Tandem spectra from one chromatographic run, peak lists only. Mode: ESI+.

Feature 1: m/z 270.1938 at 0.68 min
ProductMz, rel. int.
86.096, 2
91.052, 1
98.059, 4
99.067, 1
129.102, 1
138.129, 1
141.099, 2
166.126, 2
183.151, 10
210.161, 1
211.144, 31
212.148, 3
228.171, 2
253.167, 2
270.194, 100

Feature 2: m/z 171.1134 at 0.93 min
ProductMz, rel. int.
86.098, 12
88.011, 5
97.064, 9
107.085, 6
110.033, 6
127.098, 7
128.927, 6
129.097, 4
143.122, 6
150.012, 11
155.085, 6
160.036, 11
167.026, 3
171.114, 100

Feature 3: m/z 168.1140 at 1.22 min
ProductMz, rel. int.
84.959, 24
86.082, 5
98.094, 26
99.093, 5
105.070, 3
122.058, 8
122.099, 12
123.058, 5
125.987, 4
126.065, 3
138.068, 18
139.125, 70
143.999, 13
150.103, 5
153.090, 15
168.114, 100

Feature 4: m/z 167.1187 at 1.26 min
ProductMz, rel. int.
84.959, 43
85.074, 12
102.973, 18
104.045, 13
116.965, 8
120.079, 24
121.068, 8
125.987, 31
131.963, 10
136.991, 8
138.064, 8
139.125, 57
140.123, 10
144.116, 11
148.938, 8
149.033, 10
162.010, 10
167.119, 100

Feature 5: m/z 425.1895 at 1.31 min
ProductMz, rel. int.
86.063, 7
86.098, 9
110.072, 13
120.073, 8
136.077, 12
162.070, 6
182.040, 5
188.079, 5
190.057, 6
235.085, 18
235.114, 5
248.135, 6
256.134, 6
261.136, 6
262.118, 6
268.022, 5
343.655, 13
425.186, 100

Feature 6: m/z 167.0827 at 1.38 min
ProductMz, rel. int.
80.946, 4
84.961, 11
95.056, 7
102.969, 5
109.065, 3
110.098, 4
120.077, 8
121.077, 21
122.082, 11
139.078, 10
139.124, 22
141.102, 5
143.997, 5
144.965, 5
149.075, 12
167.083, 100

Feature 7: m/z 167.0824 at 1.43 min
ProductMz, rel. int.
84.962, 10
94.065, 4
99.067, 4
114.950, 5
120.078, 8
121.078, 7
122.086, 9
122.101, 7
122.989, 3
123.095, 9
139.081, 5
139.125, 17
140.110, 2
140.128, 2
145.055, 7
149.068, 5
167.082, 100

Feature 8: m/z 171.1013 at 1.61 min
ProductMz, rel. int.
84.961, 8
87.958, 8
93.069, 8
93.087, 4
98.094, 8
126.991, 7
143.119, 12
148.017, 12
171.102, 100

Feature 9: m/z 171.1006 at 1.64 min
ProductMz, rel. int.
84.958, 3
88.010, 11
97.061, 8
142.070, 6
143.122, 8
144.083, 6
148.016, 9
150.024, 10
153.111, 9
154.081, 9
171.098, 100

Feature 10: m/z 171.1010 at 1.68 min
ProductMz, rel. int.
86.977, 82
107.975, 61
128.050, 58
147.968, 73
148.970, 79
150.015, 100
152.079, 42
169.054, 67

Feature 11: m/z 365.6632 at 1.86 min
ProductMz, rel. int.
76.018, 20
86.099, 18
110.073, 26
115.088, 28
136.078, 88
145.062, 21
155.075, 17
156.104, 19
166.086, 26
182.085, 24
211.156, 17
222.980, 18
243.153, 17
303.069, 20
308.143, 18
327.063, 17
345.078, 100
364.140, 19

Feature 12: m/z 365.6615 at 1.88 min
ProductMz, rel. int.
84.078, 37
86.095, 25
98.059, 17
112.088, 21
120.079, 31
136.077, 42
137.075, 21
140.074, 19
155.077, 19
185.002, 24
225.122, 23
230.112, 28
233.129, 17
243.152, 19
308.146, 42
333.660, 17
345.079, 100
345.148, 26

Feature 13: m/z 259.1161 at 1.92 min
ProductMz, rel. int.
84.082, 44
85.068, 12
85.082, 14
86.098, 15
113.082, 11
120.052, 11
121.082, 16
127.090, 12
129.104, 33
130.046, 11
130.088, 32
147.115, 28
159.093, 12
166.061, 15
170.060, 18
181.100, 12
229.146, 11
259.113, 100

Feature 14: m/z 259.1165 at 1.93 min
ProductMz, rel. int.
84.082, 28
95.048, 4
113.069, 5
129.105, 14
132.074, 5
143.083, 5
154.100, 5
157.081, 4
159.005, 6
171.074, 7
195.144, 6
196.141, 7
197.105, 5
197.133, 5
200.104, 4
208.044, 4
244.102, 6
259.116, 100

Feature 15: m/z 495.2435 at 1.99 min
ProductMz, rel. int.
86.063, 4
116.067, 4
136.078, 13
155.083, 6
171.072, 4
173.088, 6
230.115, 25
231.118, 4
259.115, 100
260.121, 12
261.133, 4
268.147, 6
336.159, 6
410.244, 5

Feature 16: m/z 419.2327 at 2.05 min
ProductMz, rel. int.
86.098, 25
120.081, 13
127.089, 14
155.080, 25
172.108, 11
175.123, 20
181.140, 11
187.110, 100
197.104, 23
197.131, 13
201.124, 11
214.130, 31
227.112, 12
233.047, 13
240.134, 11
244.130, 42
275.063, 15
402.213, 11

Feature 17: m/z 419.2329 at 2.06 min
ProductMz, rel. int.
84.083, 20
86.097, 47
106.052, 19
110.071, 36
111.077, 18
127.085, 60
143.082, 22
147.110, 21
155.082, 55
187.109, 100
197.100, 69
211.111, 18
214.132, 27
241.130, 34
244.125, 63
258.155, 33
383.669, 19
384.201, 23

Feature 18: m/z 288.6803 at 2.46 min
ProductMz, rel. int.
86.097, 32
95.061, 4
110.072, 100
111.074, 8
116.072, 82
117.074, 5
161.108, 5
178.135, 26
223.155, 40
224.160, 6
251.151, 59
252.156, 9

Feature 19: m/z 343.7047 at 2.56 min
ProductMz, rel. int.
86.095, 5
112.088, 11
120.082, 8
127.087, 10
142.098, 34
155.083, 8
156.096, 16
157.109, 6
169.109, 17
183.151, 8
185.167, 4
186.138, 12
197.106, 8
214.131, 28
217.135, 7
229.156, 100
230.160, 12
311.183, 9

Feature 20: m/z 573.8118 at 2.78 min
ProductMz, rel. int.
86.096, 4
120.082, 4
171.150, 19
199.144, 11
344.180, 5
425.211, 5
426.215, 6
474.744, 100
475.245, 59
475.745, 14

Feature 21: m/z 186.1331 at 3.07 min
ProductMz, rel. int.
75.032, 13
77.005, 11
84.961, 12
95.080, 10
104.062, 8
107.052, 10
108.052, 8
112.113, 21
124.117, 8
145.105, 18
149.025, 9
157.135, 20
163.115, 100
169.051, 9
169.088, 11
170.078, 9
181.125, 29
186.135, 10

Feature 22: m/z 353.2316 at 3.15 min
ProductMz, rel. int.
95.018, 14
114.093, 14
130.069, 14
148.086, 14
149.980, 11
210.129, 11
256.093, 14
270.008, 10
288.103, 11
305.103, 12
307.071, 13
329.085, 11
331.116, 11
331.162, 14
348.105, 11
351.189, 11
351.244, 11
353.233, 100

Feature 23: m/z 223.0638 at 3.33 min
ProductMz, rel. int.
129.060, 6
131.015, 11
133.051, 15
149.108, 12
163.077, 8
167.021, 11
175.988, 13
182.997, 9
185.044, 10
191.003, 20
197.976, 10
205.194, 11
207.777, 11
209.008, 33
213.015, 10
223.068, 100

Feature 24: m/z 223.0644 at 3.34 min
ProductMz, rel. int.
109.096, 24
116.959, 22
134.990, 24
151.022, 18
163.078, 28
164.988, 18
169.022, 20
171.015, 41
177.009, 40
178.126, 22
181.021, 25
191.004, 17
191.990, 37
199.827, 28
200.971, 24
207.032, 59
209.019, 52
223.064, 100

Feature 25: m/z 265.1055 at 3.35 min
ProductMz, rel. int.
99.115, 3
119.087, 5
132.960, 4
145.992, 5
175.039, 4
178.007, 4
180.112, 4
201.007, 4
223.064, 3
223.105, 6
238.007, 6
240.106, 3
250.137, 4
265.107, 100

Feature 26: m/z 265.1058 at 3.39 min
ProductMz, rel. int.
155.074, 9
155.969, 11
163.119, 14
177.023, 9
189.042, 16
205.121, 13
214.787, 9
224.993, 8
227.232, 9
229.071, 14
241.122, 17
249.152, 8
265.104, 100

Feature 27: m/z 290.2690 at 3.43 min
ProductMz, rel. int.
110.064, 29
118.091, 20
154.101, 32
177.004, 20
179.066, 18
188.011, 18
201.012, 37
211.152, 23
228.053, 22
241.028, 21
242.249, 100
248.129, 20
251.124, 22
260.035, 12
261.048, 11
267.057, 27
288.286, 25

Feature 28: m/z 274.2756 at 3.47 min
ProductMz, rel. int.
120.069, 7
130.086, 6
140.977, 7
147.075, 7
155.964, 7
174.077, 8
184.006, 8
202.081, 7
216.018, 9
228.980, 7
230.961, 4
233.123, 9
252.132, 7
254.252, 9
255.252, 14
272.278, 7
274.277, 100

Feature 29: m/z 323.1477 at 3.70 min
ProductMz, rel. int.
84.959, 6
139.112, 3
146.998, 5
148.988, 6
183.066, 3
202.044, 3
209.088, 5
220.986, 3
224.944, 4
234.963, 8
247.106, 6
274.959, 4
291.113, 5
299.091, 7
303.130, 3
303.292, 4
312.862, 4
323.150, 100

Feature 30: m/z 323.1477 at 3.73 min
ProductMz, rel. int.
116.080, 6
121.018, 6
131.007, 7
191.078, 8
194.009, 6
211.060, 9
233.081, 6
251.131, 4
258.115, 5
259.221, 5
261.099, 6
290.041, 6
290.138, 7
298.908, 6
317.100, 12
318.125, 6
319.051, 5
323.147, 100

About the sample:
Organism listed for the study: Homo sapiens
Mass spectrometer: maXis
Study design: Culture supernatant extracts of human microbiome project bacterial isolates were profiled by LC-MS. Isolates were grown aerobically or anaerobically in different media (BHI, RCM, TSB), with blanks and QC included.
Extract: SPE, 100% methanol elution
Setting: anaerobic
Medium: reinforced clostridial medium
Method: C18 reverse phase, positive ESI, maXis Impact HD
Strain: Actinomyces viscosus C505
Material: culture supernatant
Study: HMP cultures full set
